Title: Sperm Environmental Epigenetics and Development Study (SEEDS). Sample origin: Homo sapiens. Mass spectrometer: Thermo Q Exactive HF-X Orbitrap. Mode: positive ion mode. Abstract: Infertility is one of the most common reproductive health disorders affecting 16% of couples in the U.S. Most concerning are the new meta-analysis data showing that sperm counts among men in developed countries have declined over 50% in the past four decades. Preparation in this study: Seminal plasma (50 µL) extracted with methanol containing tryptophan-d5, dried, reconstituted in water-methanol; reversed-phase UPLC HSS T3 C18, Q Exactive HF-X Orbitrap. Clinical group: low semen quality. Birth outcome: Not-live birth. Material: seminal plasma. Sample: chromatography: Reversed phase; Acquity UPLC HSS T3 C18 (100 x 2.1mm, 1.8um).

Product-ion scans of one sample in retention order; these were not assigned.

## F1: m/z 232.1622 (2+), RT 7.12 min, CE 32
> 58.0655 (1715)
> 84.0808 (1479)
> 85.0287 (4537)
> 143.0715 (2461)
> 173.0821 (1608)
> 183.9124 (7004)
> 199.9451 (2347)
> 200.1549 (1424)
> 201.0445 (1567)
> 201.9237 (2075)
> 213.9604 (1386)
> 214.1691 (2392)
> 215.0706 (10000)
> 215.1790 (1930)
> 217.9546 (3231)
> 223.1776 (6827)
> 223.6766 (1771)
> 224.1826 (5020)

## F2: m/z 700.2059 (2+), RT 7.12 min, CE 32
> 101.0712 (165)
> 110.0712 (648)
> 129.1020 (227)
> 130.0483 (229)
> 136.0764 (181)
> 217.0818 (143)
> 245.0776 (305)
> 355.4217 (134)
> 625.6343 (137)
> 680.0089 (153)
> 685.6956 (413)
> 686.0349 (282)
> 700.2035 (10000)
> 776.4185 (156)
> 894.4426 (214)
> 1359.3707 (262)
> 1377.4279 (1882)
> 1378.4091 (1227)

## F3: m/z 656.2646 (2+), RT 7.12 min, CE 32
> 102.0549 (1367)
> 110.0712 (4546)
> 129.1028 (2388)
> 130.0507 (1628)
> 136.0759 (1566)
> 147.0765 (1659)
> 159.0476 (3132)
> 177.0579 (1625)
> 604.7554 (2693)
> 605.2588 (1553)
> 645.3135 (1514)
> 647.2693 (1426)
> 647.7355 (2283)
> 656.2716 (10000)
> 718.1036 (1580)
> 745.3558 (1373)
> 745.6171 (2742)
> 749.8586 (1359)

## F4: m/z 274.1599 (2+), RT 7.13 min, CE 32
> 58.0657 (2650)
> 84.0808 (3780)
> 110.0716 (2621)
> 112.1124 (5096)
> 121.0280 (4183)
> 167.0355 (3279)
> 179.0315 (2237)
> 203.0630 (3651)
> 228.1211 (4699)
> 242.1524 (4438)
> 247.0543 (2740)
> 251.1580 (9226)
> 251.6618 (2852)
> 259.9030 (7004)
> 260.9053 (3886)
> 265.2151 (10000)
> 265.7196 (7427)
> 266.2220 (2637)

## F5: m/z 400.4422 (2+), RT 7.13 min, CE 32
> 65.4107 (7446)
> 71.7426 (9048)
> 78.9093 (7236)
> 95.5904 (9014)
> 110.0721 (7969)
> 120.7208 (8008)
> 220.8855 (10000)

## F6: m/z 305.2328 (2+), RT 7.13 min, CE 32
> 58.0653 (1565)
> 84.0809 (1963)
> 98.0967 (617)
> 112.1123 (2571)
> 129.1386 (304)
> 202.8740 (343)
> 218.8679 (980)
> 220.8855 (478)
> 259.1358 (784)
> 259.1945 (295)
> 265.7204 (638)
> 287.7143 (1405)
> 288.2161 (446)
> 296.2231 (712)
> 296.7204 (4292)
> 297.2228 (1307)
> 305.2342 (10000)
> 481.3275 (424)

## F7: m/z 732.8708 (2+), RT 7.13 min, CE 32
> 112.0871 (5166)
> 115.0868 (5359)
> 159.0475 (5028)
> 188.0703 (3875)
> 195.0768 (3845)
> 213.0866 (4427)
> 225.1709 (3896)
> 231.0985 (3986)
> 241.0818 (9301)
> 251.1138 (4370)
> 261.0609 (3928)
> 380.1575 (7318)
> 398.1707 (4552)
> 415.1934 (10000)
> 474.2852 (4057)
> 546.2874 (6467)
> 603.3256 (7935)
> 714.3588 (6619)

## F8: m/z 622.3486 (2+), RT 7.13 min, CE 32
> 86.0965 (10000)
> 101.0717 (2201)
> 102.0553 (1201)
> 110.0718 (7388)
> 120.0817 (2615)
> 126.0553 (1254)
> 129.1028 (3833)
> 130.0500 (872)
> 136.0766 (3064)
> 138.0562 (897)
> 159.0477 (1075)
> 185.1662 (2781)
> 195.0861 (1149)
> 201.1233 (1541)
> 204.0934 (726)
> 213.1569 (779)
> 230.1123 (742)

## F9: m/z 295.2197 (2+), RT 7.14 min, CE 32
> 58.0652 (2354)
> 84.0808 (3738)
> 112.1120 (3770)
> 190.8726 (2290)
> 208.8802 (2502)
> 218.8693 (1882)
> 236.8780 (4565)
> 250.8933 (3267)
> 254.8894 (1820)
> 259.1432 (4827)
> 262.8896 (2020)
> 264.9927 (1810)
> 268.9035 (2720)
> 281.9082 (2346)
> 286.7065 (9966)
> 287.2056 (2450)
> 295.2241 (10000)
> 461.2950 (2240)

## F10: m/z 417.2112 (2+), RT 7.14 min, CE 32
> 70.0653 (1451)
> 74.0601 (8774)
> 84.0445 (4695)
> 102.0550 (1851)
> 140.0705 (3511)
> 159.0957 (1400)
> 168.0657 (2133)
> 185.0924 (2162)
> 188.0710 (4993)
> 203.1027 (10000)
> 205.0978 (2549)
> 231.0984 (4670)
> 269.1249 (1729)
> 417.2145 (2144)
> 474.2838 (1459)
> 603.3241 (8555)
> 604.3288 (2097)
> 732.3681 (2030)

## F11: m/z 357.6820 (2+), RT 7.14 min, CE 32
> 70.0653 (2350)
> 84.0443 (1266)
> 86.0965 (2666)
> 112.0872 (2039)
> 115.0867 (1465)
> 130.0655 (3259)
> 146.0603 (2158)
> 159.0919 (6714)
> 187.0865 (864)
> 188.0706 (10000)
> 189.0738 (825)
> 205.0974 (2571)
> 334.6790 (2861)
> 335.1815 (854)
> 369.1877 (1277)
> 397.1833 (5884)
> 482.2725 (2517)
> 510.2679 (2715)

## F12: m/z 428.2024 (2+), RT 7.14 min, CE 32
> 70.0651 (497)
> 84.0445 (323)
> 86.0961 (259)
> 112.0866 (392)
> 115.0866 (431)
> 159.0930 (360)
> 203.1034 (663)
> 231.0973 (656)
> 251.1132 (492)
> 269.1244 (451)
> 335.1626 (427)
> 406.1855 (375)
> 428.2019 (10000)
> 516.2374 (277)
> 603.3284 (416)
> 647.3326 (614)
> 833.4054 (1283)
> 834.4008 (378)

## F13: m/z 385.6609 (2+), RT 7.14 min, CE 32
> 108.3614 (701)
> 130.0659 (5513)
> 159.0924 (4099)
> 188.0700 (1643)
> 227.3510 (688)
> 283.6198 (672)
> 290.1386 (963)
> 312.1358 (1418)
> 312.6248 (691)
> 321.1366 (1469)
> 322.1580 (660)
> 367.6514 (928)
> 368.1390 (896)
> 368.9055 (754)
> 376.6553 (3760)
> 377.1517 (2722)
> 377.6515 (919)
> 385.6603 (10000)

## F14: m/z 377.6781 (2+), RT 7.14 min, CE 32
> 70.0658 (1545)
> 84.0450 (1193)
> 86.0967 (1556)
> 112.0873 (1378)
> 115.0865 (1198)
> 116.7303 (1060)
> 130.0661 (1466)
> 137.4519 (1339)
> 188.0717 (2085)
> 241.0832 (1628)
> 349.0384 (1037)
> 377.6778 (10000)
> 403.4977 (1221)
> 415.2028 (1302)
> 474.2737 (1263)
> 546.2916 (1476)
> 732.3665 (4614)
> 733.3651 (1550)

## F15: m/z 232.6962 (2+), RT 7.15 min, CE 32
> 58.0655 (1125)
> 72.0808 (434)
> 112.1123 (837)
> 130.1125 (551)
> 144.1280 (408)
> 167.1307 (862)
> 173.0487 (422)
> 187.1649 (2123)
> 187.6673 (418)
> 201.0473 (647)
> 201.1758 (589)
> 215.1776 (3608)
> 215.6787 (909)
> 224.1828 (10000)
> 224.6844 (2467)
> 232.6957 (1032)
> 336.2526 (780)
> 407.3271 (1257)

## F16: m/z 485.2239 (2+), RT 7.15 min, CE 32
> 86.0964 (554)
> 110.0723 (604)
> 128.9599 (429)
> 142.4722 (555)
> 153.8312 (432)
> 302.7848 (596)
> 392.1842 (1912)
> 392.6857 (547)
> 476.7229 (497)
> 485.2225 (10000)

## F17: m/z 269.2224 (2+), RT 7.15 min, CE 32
> 81.0696 (602)
> 84.0809 (1281)
> 112.1124 (6738)
> 129.1388 (10000)
> 130.1415 (578)
> 181.0827 (659)
> 203.2236 (7300)
> 205.0860 (708)
> 217.1231 (641)
> 242.6996 (703)
> 251.2093 (529)
> 251.7045 (797)
> 260.2164 (955)
> 260.7108 (1017)
> 281.1904 (645)
> 299.2011 (1636)
> 317.2089 (1432)
> 318.2134 (586)

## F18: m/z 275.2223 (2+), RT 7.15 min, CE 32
> 51.9394 (707)
> 58.0652 (1334)
> 84.0810 (1049)
> 84.9595 (629)
> 98.5946 (1851)
> 112.1123 (1749)
> 216.8759 (935)
> 224.9147 (712)
> 242.9315 (1792)
> 257.7045 (2052)
> 260.8981 (3174)
> 266.2188 (1747)
> 266.7098 (10000)
> 267.2112 (3091)
> 275.2218 (8096)
> 421.3099 (763)
> 460.7464 (620)
> 492.3793 (992)

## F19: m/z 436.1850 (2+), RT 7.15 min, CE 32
> 70.0654 (464)
> 84.0810 (541)
> 86.0962 (1067)
> 130.0656 (2048)
> 159.0922 (3616)
> 188.0713 (1086)
> 205.0979 (701)
> 290.1384 (716)
> 312.1330 (1355)
> 312.6247 (479)
> 321.1340 (3230)
> 405.1625 (546)
> 405.6599 (454)
> 414.1708 (10000)
> 414.2877 (750)
> 414.6736 (2861)
> 427.6811 (575)
> 641.2604 (483)

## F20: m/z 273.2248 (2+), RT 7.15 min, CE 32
> 58.0656 (2405)
> 84.0806 (3859)
> 112.1123 (3416)
> 202.0604 (4573)
> 202.8727 (1101)
> 202.9119 (5051)
> 218.8683 (1775)
> 220.8838 (1631)
> 227.0608 (871)
> 228.0396 (1368)
> 230.9010 (2469)
> 236.1827 (862)
> 240.8909 (2172)
> 246.0518 (3422)
> 258.9001 (10000)
> 264.7111 (9711)
> 265.2144 (3663)
> 417.3044 (2727)

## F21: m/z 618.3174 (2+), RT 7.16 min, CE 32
> 86.0966 (4109)
> 129.1024 (3091)
> 136.0762 (2803)
> 147.0768 (1094)
> 181.0617 (1355)
> 199.1812 (927)
> 217.0815 (4795)
> 226.1194 (1299)
> 243.1438 (1339)
> 245.0766 (10000)
> 358.1608 (6436)
> 389.2043 (1125)
> 471.2451 (2262)
> 503.2530 (1448)
> 570.3116 (981)
> 666.3159 (3708)
> 765.3920 (2944)
> 878.4670 (1315)

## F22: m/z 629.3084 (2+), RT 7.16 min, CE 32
> 101.0711 (1538)
> 102.0552 (971)
> 110.0719 (3523)
> 112.0875 (1038)
> 129.1026 (1732)
> 136.0757 (2017)
> 147.0761 (1326)
> 159.0479 (2654)
> 177.0584 (1004)
> 185.1648 (1426)
> 217.0827 (1133)
> 245.0803 (1116)
> 516.2363 (1716)
> 601.3344 (1044)
> 629.3149 (10000)
> 714.0290 (1913)
> 751.0261 (1324)
> 900.4642 (955)

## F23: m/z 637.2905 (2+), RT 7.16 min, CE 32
> 101.0705 (1567)
> 110.0710 (10000)
> 121.3318 (1730)
> 129.0672 (2101)
> 129.1020 (5903)
> 130.0509 (6787)
> 136.0757 (4895)
> 147.0766 (4355)
> 159.0472 (5322)
> 177.0570 (2137)
> 205.1007 (1736)
> 261.0573 (1807)
> 462.2953 (1520)
> 595.9904 (1655)
> 628.7972 (1503)
> 634.2983 (3250)

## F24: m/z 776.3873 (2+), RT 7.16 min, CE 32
> 129.1024 (6943)
> 136.0760 (5913)
> 147.0767 (3562)
> 171.0760 (3186)
> 226.1235 (3171)
> 227.0659 (3137)
> 243.1450 (3806)
> 244.0930 (4648)
> 245.0757 (3127)
> 261.1208 (2864)
> 358.1616 (2893)
> 389.2109 (3926)
> 503.2537 (4241)
> 666.3218 (10000)
> 765.3849 (5933)
> 787.3849 (2729)
> 878.4770 (3945)
> 886.4553 (2651)

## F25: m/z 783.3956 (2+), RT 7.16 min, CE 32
> 129.1025 (7033)
> 130.0508 (2872)
> 130.0864 (3947)
> 136.0759 (5817)
> 147.0763 (3669)
> 175.1082 (3135)
> 226.1233 (3293)
> 227.0653 (2921)
> 243.1447 (3679)
> 244.0926 (5115)
> 245.0759 (3221)
> 261.1194 (3472)
> 389.2101 (4052)
> 503.2559 (5156)
> 666.3199 (10000)
> 667.3267 (3063)
> 765.3910 (7588)
> 878.4733 (3408)

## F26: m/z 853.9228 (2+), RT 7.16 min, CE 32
> 129.1024 (934)
> 187.1451 (724)
> 197.1295 (589)
> 216.0984 (481)
> 218.1513 (551)
> 308.1600 (658)
> 326.1709 (1638)
> 393.2505 (542)
> 411.2610 (782)
> 421.2438 (702)
> 439.2553 (500)
> 570.2929 (737)
> 634.7979 (3499)
> 635.2960 (2067)
> 853.9154 (10000)
> 1268.5669 (3594)
> 1269.5760 (1844)
> 1270.5789 (466)

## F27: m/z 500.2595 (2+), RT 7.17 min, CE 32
> 70.0653 (1221)
> 72.0809 (9434)
> 88.0395 (1409)
> 113.0713 (2947)
> 114.0551 (1274)
> 152.0711 (1204)
> 195.1134 (1455)
> 201.1242 (1492)
> 212.1395 (10000)
> 229.1180 (1242)
> 240.1342 (4797)
> 241.1311 (1049)
> 251.1407 (1394)
> 532.2738 (3066)
> 661.3154 (4009)
> 662.3135 (939)
> 760.3826 (7085)
> 761.3896 (1866)

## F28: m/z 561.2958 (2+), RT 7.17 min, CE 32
> 84.0445 (4333)
> 84.0810 (3672)
> 86.0964 (7441)
> 101.0712 (1964)
> 102.0549 (2080)
> 129.1025 (6719)
> 136.0757 (5586)
> 147.1130 (2260)
> 181.0612 (1837)
> 227.0650 (2153)
> 261.1552 (3625)
> 356.1129 (2617)
> 424.2190 (5298)
> 469.1936 (3274)
> 523.2916 (4517)
> 552.2906 (10000)
> 552.7892 (5029)
> 636.3745 (2676)

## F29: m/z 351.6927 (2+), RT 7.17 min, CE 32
> 51.0962 (1598)
> 75.6022 (1846)
> 84.0810 (2789)
> 86.0965 (10000)
> 112.1117 (5255)
> 132.1021 (4651)
> 174.3911 (1813)
> 216.0952 (1602)
> 218.8687 (3479)
> 220.8861 (1679)
> 258.8680 (2229)
> 276.7400 (1925)
> 334.2374 (6997)
> 336.9306 (3562)
> 342.7428 (2245)

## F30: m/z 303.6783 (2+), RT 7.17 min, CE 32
> 58.0657 (4346)
> 67.0383 (4046)
> 84.0810 (9868)
> 110.0706 (4620)
> 112.1123 (9589)
> 148.2592 (3835)
> 158.1596 (4892)
> 216.0879 (3629)
> 249.1596 (5445)
> 270.9181 (5235)
> 272.1624 (4568)
> 280.6732 (6410)
> 281.1743 (3629)
> 288.9279 (9742)
> 295.7117 (4151)
> 303.6791 (10000)
> 311.6789 (3774)

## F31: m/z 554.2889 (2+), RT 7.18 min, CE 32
> 84.0445 (5137)
> 84.0809 (4985)
> 86.0965 (10000)
> 102.0553 (2764)
> 110.0716 (4509)
> 112.1121 (2256)
> 129.1029 (8081)
> 129.1387 (1989)
> 136.0760 (5088)
> 185.1664 (1942)
> 217.0813 (5244)
> 223.1085 (6055)
> 226.1207 (2012)
> 245.0767 (9521)
> 251.1071 (1810)
> 358.1632 (5244)
> 518.3113 (2417)
> 538.2558 (2334)

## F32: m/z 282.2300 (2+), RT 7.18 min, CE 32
> 53.5373 (1085)
> 100.0761 (8750)
> 110.0718 (2344)
> 112.1131 (2109)
> 129.1393 (1082)
> 156.0777 (1776)
> 216.1767 (1098)
> 253.8826 (3454)
> 256.6204 (1377)
> 267.8958 (1436)
> 272.6163 (6157)
> 273.1223 (1353)
> 285.0132 (2237)
> 300.0611 (10000)
> 301.0612 (1994)
> 302.8036 (1271)
> 393.3145 (1160)
> 464.3894 (1890)

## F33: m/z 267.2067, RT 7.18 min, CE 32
> 84.0811 (8392)
> 112.1115 (10000)

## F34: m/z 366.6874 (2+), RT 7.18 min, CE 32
> 70.0656 (2329)
> 84.0447 (2771)
> 84.0809 (1823)
> 86.0966 (3376)
> 112.0871 (1702)
> 112.1129 (2102)
> 115.0870 (1923)
> 129.1389 (1742)
> 130.0656 (3035)
> 138.0542 (1932)
> 146.0615 (2092)
> 159.0917 (6973)
> 188.0703 (10000)
> 205.0975 (3235)
> 334.6768 (4241)
> 397.1821 (5801)
> 482.2720 (2393)
> 510.2715 (3757)

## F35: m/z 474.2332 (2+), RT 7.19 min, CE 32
> 71.4081 (3342)
> 84.0805 (10000)
> 87.0547 (4717)
> 87.9059 (3743)
> 104.1052 (3923)
> 110.0706 (6875)
> 159.0466 (5044)
> 159.0923 (6763)
> 185.6154 (4719)
> 468.5674 (8540)

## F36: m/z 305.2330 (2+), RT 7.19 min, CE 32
> 58.0652 (2069)
> 84.0443 (1202)
> 84.0804 (2111)
> 112.1117 (3118)
> 185.0600 (698)
> 201.8672 (688)
> 202.8730 (1663)
> 218.8692 (3496)
> 219.8639 (704)
> 220.8826 (2180)
> 259.1414 (3143)
> 287.7138 (808)
> 296.2241 (1785)
> 296.7213 (3491)
> 297.2250 (1029)
> 305.2333 (10000)
> 322.9561 (816)
> 479.3053 (705)

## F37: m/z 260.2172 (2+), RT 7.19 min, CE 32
> 58.0655 (2360)
> 84.0810 (2715)
> 85.0288 (1200)
> 112.1120 (4204)
> 129.1394 (941)
> 168.9265 (1647)
> 170.0546 (1052)
> 183.9122 (1830)
> 185.9291 (1464)
> 201.6603 (1595)
> 203.9376 (2188)
> 213.9604 (2399)
> 227.9366 (1838)
> 231.9700 (1283)
> 251.7039 (9463)
> 252.2053 (3044)
> 260.2189 (10000)
> 391.2958 (1492)

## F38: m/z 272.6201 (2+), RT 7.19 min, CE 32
> 84.0806 (1401)
> 110.0719 (3052)
> 112.1121 (1649)
> 156.0759 (4116)
> 202.9117 (3511)
> 216.8912 (1320)
> 218.8705 (1332)
> 220.8835 (1600)
> 230.9064 (2412)
> 240.8921 (1677)
> 257.9059 (1370)
> 258.9000 (8403)
> 263.6140 (2693)
> 264.7114 (5864)
> 272.6201 (10000)
> 371.1526 (1914)
> 389.1628 (1869)
> 417.3078 (1830)

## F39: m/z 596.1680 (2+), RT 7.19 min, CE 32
> 84.0444 (599)
> 84.0805 (370)
> 86.0965 (1247)
> 102.0546 (296)
> 110.0719 (614)
> 129.1020 (612)
> 136.0754 (861)
> 185.1660 (478)
> 223.1082 (2275)
> 224.1099 (247)
> 251.1025 (865)
> 596.1671 (10000)
> 633.9870 (287)
> 894.9803 (377)
> 895.4489 (344)
> 1151.3346 (295)
> 1169.3561 (2043)
> 1170.3202 (1216)

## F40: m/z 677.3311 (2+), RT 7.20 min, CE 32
> 110.0716 (5762)
> 129.1034 (336)
> 159.0472 (466)
> 159.0921 (768)
> 183.0754 (309)
> 195.0856 (371)
> 200.1039 (349)
> 213.0983 (3167)
> 228.0976 (532)
> 312.1663 (330)
> 639.8118 (833)
> 662.3260 (688)
> 662.8377 (346)
> 668.8261 (451)
> 677.3336 (10000)
> 1042.4977 (599)
> 1113.5679 (640)
> 1141.5725 (1175)

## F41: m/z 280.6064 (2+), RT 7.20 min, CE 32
> 110.0713 (1115)
> 112.1122 (654)
> 156.0777 (1857)
> 238.9518 (507)
> 239.5918 (1816)
> 240.0945 (959)
> 248.9013 (917)
> 248.9683 (967)
> 253.5913 (526)
> 262.5958 (3208)
> 263.0982 (1046)
> 265.0190 (696)
> 266.9218 (595)
> 271.6000 (3237)
> 272.1021 (1172)
> 280.6053 (1877)
> 283.0315 (1566)
> 299.0615 (10000)

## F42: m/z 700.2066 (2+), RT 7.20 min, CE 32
> 101.0702 (226)
> 110.0714 (653)
> 110.0983 (124)
> 129.1020 (325)
> 136.0752 (329)
> 147.0752 (211)
> 159.0474 (135)
> 186.2428 (110)
> 220.2577 (133)
> 223.1099 (154)
> 245.0778 (124)
> 480.6906 (141)
> 695.8461 (200)
> 700.2015 (10000)
> 1359.3932 (205)
> 1360.3920 (191)
> 1377.4335 (1896)
> 1378.4462 (947)

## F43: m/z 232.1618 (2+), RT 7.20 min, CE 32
> 58.0654 (1091)
> 72.0810 (1360)
> 84.0809 (948)
> 85.0286 (1588)
> 112.1118 (1442)
> 130.1125 (739)
> 143.0710 (900)
> 167.1309 (733)
> 183.9121 (2646)
> 187.1654 (1571)
> 200.1538 (939)
> 201.0451 (734)
> 201.1820 (1090)
> 215.1778 (4272)
> 217.9539 (1156)
> 224.1829 (10000)
> 336.2524 (833)
> 407.3267 (1060)

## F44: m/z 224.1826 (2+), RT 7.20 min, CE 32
> 208.0329 (718)
> 215.1769 (579)
> 224.1801 (602)
> 226.0436 (10000)
> 227.0409 (1522)
> 228.0222 (914)

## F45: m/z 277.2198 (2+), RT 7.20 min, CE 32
> 58.0651 (1449)
> 72.9365 (2297)
> 84.0451 (1824)
> 84.0815 (2278)
> 84.9603 (1761)
> 112.1124 (4148)
> 120.0812 (10000)
> 124.9925 (1421)
> 129.1390 (1660)
> 166.0864 (4677)
> 190.8731 (3293)
> 208.8833 (3126)
> 218.8692 (4448)
> 231.1109 (3928)
> 235.1693 (4183)
> 236.8802 (2193)
> 262.8894 (1746)
> 268.7198 (1500)

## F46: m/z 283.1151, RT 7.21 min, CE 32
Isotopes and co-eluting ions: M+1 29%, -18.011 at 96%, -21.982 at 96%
> 84.9616 (3638)
> 109.0657 (10000)
> 112.1124 (3027)
> 130.0506 (6914)
> 137.0599 (9897)
> 268.9258 (6177)
> 268.9825 (7104)

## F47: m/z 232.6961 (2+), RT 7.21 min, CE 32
> 58.0654 (1116)
> 72.0808 (2441)
> 84.0808 (1160)
> 85.0287 (2029)
> 143.0709 (1138)
> 155.0386 (1140)
> 173.0491 (2971)
> 183.9126 (2223)
> 187.1657 (1353)
> 201.0464 (5190)
> 201.1807 (1884)
> 215.1777 (6343)
> 215.6796 (1591)
> 219.0238 (2900)
> 224.1831 (10000)
> 224.6846 (2703)
> 393.3124 (2173)
> 407.3265 (1121)

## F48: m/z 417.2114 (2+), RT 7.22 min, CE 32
> 168.0578 (10000)
> 186.0687 (1887)
> 203.1030 (430)
> 250.7406 (416)
> 288.7549 (415)
> 362.1014 (2249)
> 417.2081 (1194)
> 558.6718 (495)

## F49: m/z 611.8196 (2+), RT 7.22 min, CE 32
> 86.0965 (4568)
> 119.0817 (10000)
> 129.1023 (5225)
> 136.0756 (3630)
> 147.1134 (1831)
> 195.0768 (3813)
> 217.0816 (1602)
> 230.1141 (8076)
> 245.0767 (4863)
> 261.1555 (3979)
> 345.1392 (1696)
> 358.1600 (3411)
> 424.2188 (5352)
> 523.2867 (2661)
> 611.8164 (2366)
> 636.3727 (2156)
> 993.5262 (6875)
> 994.5215 (2957)

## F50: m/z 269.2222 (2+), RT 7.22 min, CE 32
> 58.0657 (1968)
> 84.0808 (7992)
> 93.0703 (1181)
> 98.0969 (2088)
> 112.1120 (8883)
> 119.5999 (1562)
> 123.0420 (3655)
> 127.1235 (2501)
> 128.1134 (2254)
> 129.1389 (10000)
> 181.0827 (7066)
> 203.2234 (4045)
> 229.2402 (2073)
> 251.2092 (1549)
> 251.7029 (1354)
> 260.2181 (2658)
> 260.7141 (1620)
> 263.2012 (1887)

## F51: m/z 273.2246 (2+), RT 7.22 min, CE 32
> 58.0655 (1410)
> 67.9352 (665)
> 84.0807 (2113)
> 112.1121 (1960)
> 164.8992 (649)
> 202.8728 (1104)
> 202.9118 (4705)
> 218.8688 (1829)
> 220.8842 (2233)
> 227.1785 (769)
> 230.9084 (1937)
> 240.8898 (1987)
> 258.9007 (10000)
> 259.9040 (881)
> 264.7121 (6714)
> 265.2148 (1438)
> 273.2257 (5005)
> 417.3093 (1576)

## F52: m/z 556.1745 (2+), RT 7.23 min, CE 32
> 84.0442 (3030)
> 84.0810 (2871)
> 86.0961 (8872)
> 102.0554 (2213)
> 110.0713 (4919)
> 112.1122 (4333)
> 120.0808 (3887)
> 129.1020 (3733)
> 129.1392 (1740)
> 136.0761 (3318)
> 159.0473 (10000)
> 163.5254 (1388)
> 177.0580 (3625)
> 261.0602 (8921)
> 335.0996 (7393)
> 669.1686 (1855)
> 743.8979 (2114)
> 809.8043 (1605)

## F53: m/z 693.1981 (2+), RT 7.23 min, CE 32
> 110.0716 (998)
> 112.1112 (182)
> 120.0811 (327)
> 129.1022 (560)
> 136.0766 (228)
> 155.7287 (161)
> 159.0480 (338)
> 324.2313 (168)
> 693.1945 (10000)
> 837.4329 (208)
> 1363.4210 (1575)
> 1364.3993 (969)

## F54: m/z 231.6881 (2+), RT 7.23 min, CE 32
> 84.0809 (2659)
> 84.9598 (2078)
> 85.0287 (5396)
> 143.0715 (3806)
> 151.1183 (2144)
> 165.1155 (2549)
> 173.0821 (2239)
> 173.1320 (2795)
> 174.1269 (1649)
> 183.9118 (10000)
> 199.0240 (2705)
> 199.9456 (2468)
> 200.1547 (3245)
> 201.9248 (1759)
> 213.9577 (1915)
> 217.0341 (5391)
> 217.9540 (3904)
> 223.1726 (1622)

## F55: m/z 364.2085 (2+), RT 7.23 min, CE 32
> 70.0656 (4110)
> 86.0972 (2454)
> 88.0397 (6821)
> 116.0711 (8970)
> 133.0608 (4963)
> 151.9142 (1821)
> 170.0546 (10000)
> 218.8681 (3376)
> 227.0660 (2335)
> 244.0932 (3618)
> 484.3281 (5712)

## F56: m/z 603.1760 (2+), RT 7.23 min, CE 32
> 84.0442 (672)
> 84.0807 (440)
> 86.0964 (1885)
> 101.0712 (330)
> 102.0550 (528)
> 110.0715 (1521)
> 129.1022 (670)
> 130.0501 (445)
> 136.0757 (1370)
> 147.0764 (792)
> 161.0911 (307)
> 185.1637 (334)
> 189.0871 (359)
> 235.1471 (290)
> 603.1720 (10000)
> 723.7079 (367)
> 1183.3678 (1917)
> 1184.3511 (1144)

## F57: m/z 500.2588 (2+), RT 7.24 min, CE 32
> 70.0658 (5069)
> 72.0811 (5080)
> 78.4976 (3674)
> 84.0809 (7473)
> 86.0954 (5581)
> 110.0717 (10000)
> 118.7652 (4526)
> 120.0809 (4556)
> 129.1039 (5623)
> 201.1244 (4863)
> 302.7901 (6776)
> 496.5327 (4625)
> 585.6688 (5080)

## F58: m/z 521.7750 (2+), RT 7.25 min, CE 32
> 84.0445 (4038)
> 84.0809 (3264)
> 102.0551 (9878)
> 129.1025 (6699)
> 140.0707 (3049)
> 147.1128 (4133)
> 213.0875 (2844)
> 241.0822 (4897)
> 244.1296 (2732)
> 259.0927 (4917)
> 261.1556 (10000)
> 324.1178 (2490)
> 342.1289 (2898)
> 360.2244 (8691)
> 459.2931 (6704)
> 471.1715 (6128)
> 572.3776 (3396)
> 584.2569 (3091)

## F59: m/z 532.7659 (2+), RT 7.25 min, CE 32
> 84.0448 (399)
> 84.0808 (1312)
> 86.0960 (322)
> 102.0549 (1031)
> 129.1024 (1301)
> 130.0862 (545)
> 140.0704 (483)
> 147.1128 (538)
> 213.0861 (353)
> 241.0811 (422)
> 259.0921 (532)
> 261.1556 (306)
> 342.1312 (385)
> 471.1725 (668)
> 493.1542 (390)
> 532.7659 (10000)
> 776.3927 (359)
> 918.4268 (312)

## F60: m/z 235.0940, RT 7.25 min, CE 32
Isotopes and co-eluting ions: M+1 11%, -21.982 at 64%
> 84.9594 (500)
> 130.9786 (341)
> 179.1078 (501)
> 188.9685 (293)
> 189.0444 (526)
> 202.9778 (321)
> 206.9744 (274)
> 207.0549 (668)
> 220.9107 (339)
> 220.9878 (866)
> 235.0944 (10000)
